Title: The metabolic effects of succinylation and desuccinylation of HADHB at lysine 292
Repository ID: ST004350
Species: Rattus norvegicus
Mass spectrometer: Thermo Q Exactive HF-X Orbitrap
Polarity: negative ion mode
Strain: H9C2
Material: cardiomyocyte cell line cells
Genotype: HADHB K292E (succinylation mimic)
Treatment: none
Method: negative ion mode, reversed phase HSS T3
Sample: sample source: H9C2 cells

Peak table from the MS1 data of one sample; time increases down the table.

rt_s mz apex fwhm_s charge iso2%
98 392.8005 6.8e5 19 - -
98 215.1982 5.5e5 8 - -
99 94.9798 4.3e5 7 - -
100 308.9573 2.3e6 67 - -
100 84.0079 1.3e6 46 - -
100 252.9915 5.4e5 4 - -
100 126.0183 4.7e5 5 - -
101 328.0777 1.9e6 13 - -
101 366.0325 1.9e6 13 - -
101 114.0186 1.5e6 41 - -
101 108.0443 4.7e5 32 - -
101 181.0694 4.2e5 11 - -
102 431.1689 7.9e5 9 - -
102 281.9847 7.5e5 7 - -
102 461.9464 6.1e5 11 - -
102 156.9163 4.3e5 11 - -
103 341.9884 2.7e6 10 - -
103 131.0336 2.4e6 66 - -
103 361.4854 1.1e6 11 - -
103 202.0450 9.9e5 10 - -
103 433.1356 9.6e5 7 - -
103 538.1896 6.0e5 4 - -
103 141.0910 5.4e5 39 - -
103 145.0131 5.0e5 6 - -
103 126.0296 4.8e5 5 - -
103 200.0470 2.7e6 9 - -
103 471.0885 1.9e6 7 - -
103 329.1493 1.3e6 5 - -
103 190.0262 7.3e5 11 - -
103 399.9459 6.9e5 7 - -
103 411.0864 6.5e5 4 - -
103 112.9981 5.2e5 19 - -
103 238.0033 5.0e5 7 - -
103 139.0389 4.9e5 47 - -
103 195.0534 4.8e5 13 - -
104 409.0899 1.3e6 7 - -
104 196.0604 1.0e6 8 - -
104 279.9879 1.0e6 10 - -
104 276.0851 9.1e5 9 - -
104 123.0077 8.0e5 20 - -
104 297.2424 7.6e5 120 - -
104 723.9746 7.3e5 8 - -
104 343.9858 6.6e5 13 - -
104 110.8978 6.2e5 16 - -
104 294.0575 5.6e5 7 - -
104 248.1135 5.2e5 10 - -
104 183.0337 5.2e5 4 - -
104 118.0651 4.8e5 8 - -
104 154.0612 4.8e5 18 - -
104 164.6226 4.7e5 4 - -
105 180.0659 3.1e6 9 - -
105 214.0709 1.1e6 8 - -
105 304.0325 9.1e5 15 - -
105 349.9716 5.7e5 4 - -
105 647.9295 5.6e5 23 - -
105 96.9865 4.5e5 5 - -
105 127.0002 4.3e5 8 - -
105 109.0282 4.2e5 21 - -
106 506.9913 2.1e6 49 - -
106 199.0968 5.6e5 16 - -
106 297.9441 4.5e5 10 - -
106 122.0314 6.7e5 41 - -
106 528.9742 6.4e5 9 - -
106 300.0039 4.8e5 4 - -
107 293.0538 4.0e6 10 - -
107 410.0805 5.9e5 15 - -
107 278.1135 5.4e5 9 - -
108 295.0510 1.5e6 10 - -
108 277.0594 1.5e6 10 - -
108 549.9529 8.4e5 22 - -
108 279.0562 5.6e5 7 - -
108 136.0983 5.0e5 11 - -
109 317.0988 1.1e6 9 - -
109 241.0821 1.0e6 7 - -
109 88.0030 9.0e5 35 - -
109 147.0111 8.8e5 19 - -
109 303.0678 5.6e5 9 - -
109 387.0264 5.5e5 23 - -
109 301.1037 4.6e5 7 - -
109 283.4540 4.3e6 48 - -
109 125.0345 2.5e6 8 - -
109 547.9573 1.9e6 59 - -
109 92.0104 4.8e5 10 - -
109 168.9894 4.6e5 7 - -
110 625.9483 5.5e5 7 - -
110 91.0026 4.5e5 7 - -
111 258.9132 8.8e5 24 - -
111 236.8653 5.0e5 11 - -
112 199.0581 8.9e5 11 - -
112 88.0110 5.6e5 40 - -
112 148.9788 4.5e5 11 - -
112 238.9282 4.4e5 9 - -
112 118.9683 3.2e6 55 - -
112 527.9701 2.7e6 55 1 -
112 567.9164 1.7e6 38 - -
112 113.0343 1.6e6 7 - -
112 102.0186 1.5e6 41 - -
112 558.9007 1.5e6 57 - -
112 86.0235 1.5e6 34 - -
112 282.9565 1.5e6 11 - -
112 85.0031 1.2e6 13 - -
112 92.0242 1.1e6 13 - -
112 100.0029 9.2e5 52 - -
112 107.0239 8.9e5 14 - -
112 99.0189 8.4e5 19 - -
112 91.0285 8.3e5 13 - -
112 141.0289 7.8e5 18 - -
112 127.0502 7.5e5 31 - -
112 140.0453 7.4e5 9 - -
112 94.0286 5.3e5 31 - -
112 282.4556 5.2e5 9 - -
112 122.0352 5.2e5 4 - -
112 140.0344 5.1e5 82 - -
112 197.8066 4.6e5 9 - -
112 94.9796 4.5e5 8 - -
112 114.0263 4.4e5 5 - -
113 106.0397 2.4e6 26 - -
113 109.0396 2.3e6 28 - -
113 165.0180 1.5e6 20 - -
113 95.0240 1.3e6 47 - -
113 97.0394 1.2e6 13 - -
113 280.9788 6.9e5 22 - -
113 234.8681 6.6e5 26 - -
113 110.0235 6.3e5 34 - -
113 284.4533 6.2e5 15 - -
113 124.0505 5.0e5 3 - -
113 211.1329 4.9e5 30 - -
113 323.4360 4.4e5 5 - -
113 625.9399 4.3e5 4 - -
113 173.0449 4.2e5 10 - -
114 265.0933 4.8e6 6 - -
114 301.0696 1.3e6 7 - -
114 364.9593 5.9e5 21 - -
114 640.9050 5.6e5 12 - -
114 130.9506 4.9e5 8 - -
114 198.9747 9.2e5 14 - -
114 108.0192 5.1e5 13 - -
115 394.0735 2.7e6 14 - -
115 420.1450 5.7e5 8 - -
115 127.0003 5.3e5 15 - -
115 416.0559 5.0e5 6 - -
115 112.9407 4.4e5 6 - -
115 97.0646 4.2e5 6 - -
117 283.9545 8.6e5 30 - -
117 618.9218 7.3e5 50 - -
117 137.0715 7.2e5 19 - -
117 185.0558 6.3e5 27 - -
117 309.4577 6.2e5 43 - -
117 377.0323 5.0e5 14 - -
117 259.1295 5.0e5 8 - -
117 210.9095 4.5e5 9 - -
118 495.1016 1.6e6 10 - -
118 352.0633 1.6e6 10 - -
118 144.1015 1.3e6 8 - -
118 281.0991 6.3e5 8 - -
118 297.9444 6.2e5 17 - -
118 355.0825 5.4e5 13 - -
118 153.0218 4.7e5 20 - -
119 686.1393 2.4e6 8 1 -
119 218.0834 1.5e6 8 - -
119 342.5660 1.0e6 11 2 -
119 576.9137 8.4e5 6 - -
119 405.1641 7.8e5 5 - -
119 216.0873 5.4e5 8 - -
119 318.0283 5.0e5 5 - -
120 218.0771 1.9e6 8 - -
120 334.0205 1.1e6 8 - -
120 382.1086 1.0e6 11 - -
120 358.0643 7.7e5 8 - -
120 132.8665 7.6e5 14 - -
120 157.0122 6.8e5 8 - -
120 126.0297 6.7e5 22 - -
120 154.0862 5.2e5 15 - -
120 126.0182 5.0e5 12 - -
120 579.1516 4.8e5 6 - -
120 453.9791 4.2e5 11 - -
120 194.9876 4.2e5 8 - -
120 437.2115 3.2e6 7 1 -
120 458.0202 1.8e6 8 - -
120 524.9289 1.5e6 26 - -
120 576.9064 1.2e6 52 - -
120 420.0639 9.4e5 8 - -
120 269.2112 8.7e5 63 - -
120 240.0843 8.0e5 8 - -
120 398.0163 7.7e5 8 - -
120 336.0164 6.4e5 11 - -
120 144.0291 5.7e5 20 - -
120 303.0812 5.5e5 5 - -
120 271.4452 5.1e5 6 - -
120 330.1163 4.9e5 7 - -
120 272.0885 4.9e5 19 - -
121 146.0809 5.7e6 8 - -
121 459.1958 2.2e6 6 - -
121 436.0373 1.1e6 9 - -
121 332.0949 6.6e5 6 - -
121 136.0505 6.5e5 29 - -
121 374.0405 5.3e5 10 - -
121 87.0045 4.2e5 31 - -
122 396.0208 2.3e6 8 - -
122 80.9638 5.4e5 10 - -
123 301.9437 5.8e5 11 - -
123 111.0439 5.1e5 14 - -
124 208.9301 8.0e5 23 - -
124 151.0389 5.7e5 14 - -
124 96.9800 5.1e5 11 - -
124 245.1138 4.8e5 14 - -
124 282.4552 4.2e5 4 - -
124 272.4409 1.0e6 29 - -
124 82.0286 8.0e5 15 - -
126 197.0485 3.2e6 17 - -
126 121.0384 6.2e5 65 - -
126 129.0373 5.4e5 23 - -
126 199.0968 4.2e5 11 - -
127 229.1549 5.6e5 5 - -
127 184.8854 4.9e5 7 - -
127 297.4431 3.2e6 69 - -
127 80.9639 1.0e6 6 - -
128 180.0153 2.0e6 8 - -
128 390.1319 1.7e6 8 - -
128 714.2965 1.5e6 4 - -
128 176.0376 1.3e6 13 - -
128 470.1409 9.4e5 7 - -
128 261.9612 8.3e5 33 - -
128 356.6429 7.5e5 5 - -
128 316.4209 6.9e5 29 - -
128 532.2018 6.2e5 3 - -
129 155.0453 8.1e5 17 - -
129 565.2380 5.2e5 3 - -
129 79.9562 4.9e5 16 - -
130 132.0475 1.4e6 8 - -
130 348.0740 8.0e5 11 - -
130 312.0982 5.9e5 11 - -
130 563.2954 5.2e5 3 - -
130 184.0610 4.3e5 8 - -
131 386.0323 2.2e6 10 - -
131 144.0653 1.2e6 21 - -
131 324.0296 1.1e6 7 - -
131 426.0534 5.6e5 7 - -
131 247.0910 4.1e5 5 - -
132 372.1189 1.5e6 9 - -
132 448.0317 1.5e6 6 - -
132 410.0727 9.2e5 9 - -
132 289.1099 8.5e5 10 - -
132 326.0273 8.1e5 7 - -
132 180.0410 6.6e5 18 - -
132 388.0279 6.6e5 6 - -
132 344.0450 6.0e5 5 - -
133 120.0743 5.5e6 6 - -
133 146.0903 2.1e6 6 - -
133 497.1735 1.6e6 5 - -
133 206.1000 8.7e5 5 - -
133 320.1272 8.5e5 7 - -
133 80.9639 8.5e5 5 - -
133 282.0460 7.0e5 6 - -
133 243.0833 6.3e5 6 - -
133 181.0334 6.0e5 12 - -
133 161.0807 5.8e5 7 - -
133 155.0337 5.7e5 22 - -
133 382.0727 4.5e5 7 - -
133 121.0808 5.4e6 6 - -
133 230.0955 2.2e6 7 - -
133 559.1734 1.4e6 5 - -
133 438.2086 1.2e6 5 - -
133 224.1078 1.0e6 5 - -
133 164.1229 9.5e5 4 - -
133 416.2278 9.2e5 3 - -
133 665.2855 9.0e5 4 - -
133 383.5043 8.7e5 4 - -
133 305.0843 7.9e5 4 - -
133 371.9927 7.7e5 15 - -
133 169.0495 7.2e5 29 - -
133 357.5158 5.8e5 6 - -
133 494.1402 5.6e5 4 - -
133 96.9783 5.1e5 8 - -
133 159.0916 4.4e5 4 - -
134 142.0648 2.2e6 5 - -
134 554.1439 1.5e6 4 - -
134 265.0654 1.2e6 8 - -
134 147.0963 9.0e5 6 - -
134 327.0660 8.4e5 7 - -
134 201.0763 7.5e5 23 - -
134 213.1857 7.1e5 10 - -
134 152.0012 6.7e5 22 - -
134 187.0607 6.6e5 49 - -
134 227.1393 5.8e5 9 - -
134 114.0264 5.3e5 7 - -
134 144.9905 5.3e5 31 - -
135 116.0496 5.6e6 5 - -
135 323.0408 5.0e6 7 - -
135 301.0582 4.7e6 5 - -
135 239.0592 4.5e6 7 1 37
135 429.1549 2.2e6 4 - -
135 99.0077 1.5e6 84 - -
135 225.0631 1.5e6 7 - -
135 492.1416 1.2e6 5 - -
135 407.1709 1.2e6 4 - -
135 320.9953 4.9e5 7 - -
136 240.9763 3.0e6 34 - -
136 174.0219 1.8e6 9 - -
136 380.9978 1.1e6 7 - -
136 215.0320 8.6e5 22 - -
136 227.1032 4.2e5 6 - -
136 535.0802 8.5e5 9 - -
136 504.9448 7.7e5 37 - -
136 367.0869 6.5e5 3 - -
136 472.2763 5.9e5 4 - -
136 426.1007 5.4e5 7 - -
136 139.0389 4.6e5 8 - -
137 424.1023 9.0e5 7 - -
137 399.2338 8.2e5 4 - -
137 448.0034 5.4e5 36 - -
138 229.1544 2.3e6 6 - -
138 127.0138 5.9e5 54 - -
138 94.9798 4.4e5 4 - -
139 408.0893 3.6e6 7 1 -
139 282.9661 9.7e5 23 - -
139 429.1335 1.2e6 8 - -
139 310.0452 6.8e5 4 - -
140 296.0084 4.9e6 5 1 32
140 234.0083 4.8e6 4 1 67
140 181.0053 4.5e6 4 1 42
140 145.0495 3.9e6 21 - -
140 419.0525 3.8e6 4 1 64
140 174.0586 3.3e6 4 1 -
140 162.0546 2.6e6 5 - -
140 397.0717 1.6e6 4 - -
140 362.0389 1.3e6 5 - -
140 543.3125 1.3e6 4 - -
140 375.9498 9.7e5 5 - -
140 259.9856 8.3e5 7 - -
140 377.9454 7.8e5 3 - -
140 430.0717 5.8e5 7 - -
140 313.9492 5.3e5 4 - -
141 392.1199 1.5e6 18 - -
141 118.0578 9.9e5 15 - -
141 407.1519 9.9e5 6 - -
141 399.9927 9.8e5 6 - -
141 579.0244 7.3e5 40 - -
141 122.0316 5.4e5 7 - -
141 163.0391 5.1e5 13 - -
141 337.9941 5.1e5 4 - -
141 204.0424 4.3e5 5 - -
142 482.9599 2.1e6 31 - -
142 414.5865 9.5e5 7 - -
142 350.0762 8.0e5 10 - -
142 208.9823 5.9e5 70 - -
142 94.0287 5.6e5 19 - -
142 150.8856 4.8e5 23 - -
142 118.0399 4.5e5 8 - -
142 173.1171 4.4e5 9 - -
142 126.0183 4.2e5 5 - -
142 259.1298 3.8e6 8 1 -
142 503.6919 1.7e6 7 2 -
142 342.5661 1.2e6 9 - -
142 85.0031 6.5e5 13 - -
142 253.2171 6.3e5 44 - -
142 119.0380 6.1e5 16 - -
142 152.8827 5.8e5 56 - -
142 158.1258 4.5e5 9 - -
143 363.5717 1.5e6 8 - -
143 319.0967 1.5e6 7 - -
144 271.9394 3.1e6 42 - -
144 728.1545 1.7e6 8 1 -
144 921.3547 1.0e6 5 - -
144 128.0166 7.0e5 16 - -
144 199.0588 5.9e5 14 - -
144 110.0235 5.0e5 15 - -
145 129.0644 3.5e6 10 - -
145 217.0639 3.2e6 5 - -
145 183.0769 7.6e5 4 - -
145 200.0393 5.5e5 8 - -
145 154.9191 5.2e5 20 - -
145 899.3758 3.5e6 5 1 -
145 535.0837 1.7e6 20 2 -
145 129.0692 9.7e5 4 - -
145 535.8716 9.1e5 28 - -
145 576.9063 6.4e5 10 - -
145 136.0986 6.0e5 63 - -
145 129.4400 5.3e5 16 - -
145 338.0475 4.4e5 6 - -
146 460.1736 1.3e6 6 - -
146 88.0110 5.3e5 12 - -
146 153.0547 4.8e5 8 - -
146 128.6707 4.6e5 17 - -
146 272.8419 4.5e5 9 - -
147 440.1306 3.6e6 5 1 -
147 190.0530 2.0e6 10 - -
147 143.0341 1.6e6 129 - -
147 462.1141 7.7e5 7 - -
147 109.0285 5.1e5 13 - -
147 591.2480 5.1e5 4 - -
148 219.5623 4.4e6 7 2 -
148 96.9756 1.3e6 26 - -
148 383.0506 1.0e6 26 2 -
148 370.5799 9.0e5 8 - -
148 283.9547 4.7e5 12 - -
148 325.1329 4.6e5 3 - -
148 112.9318 4.2e5 10 - -
148 273.1451 5.1e5 5 - -
148 301.9441 5.1e5 8 - -
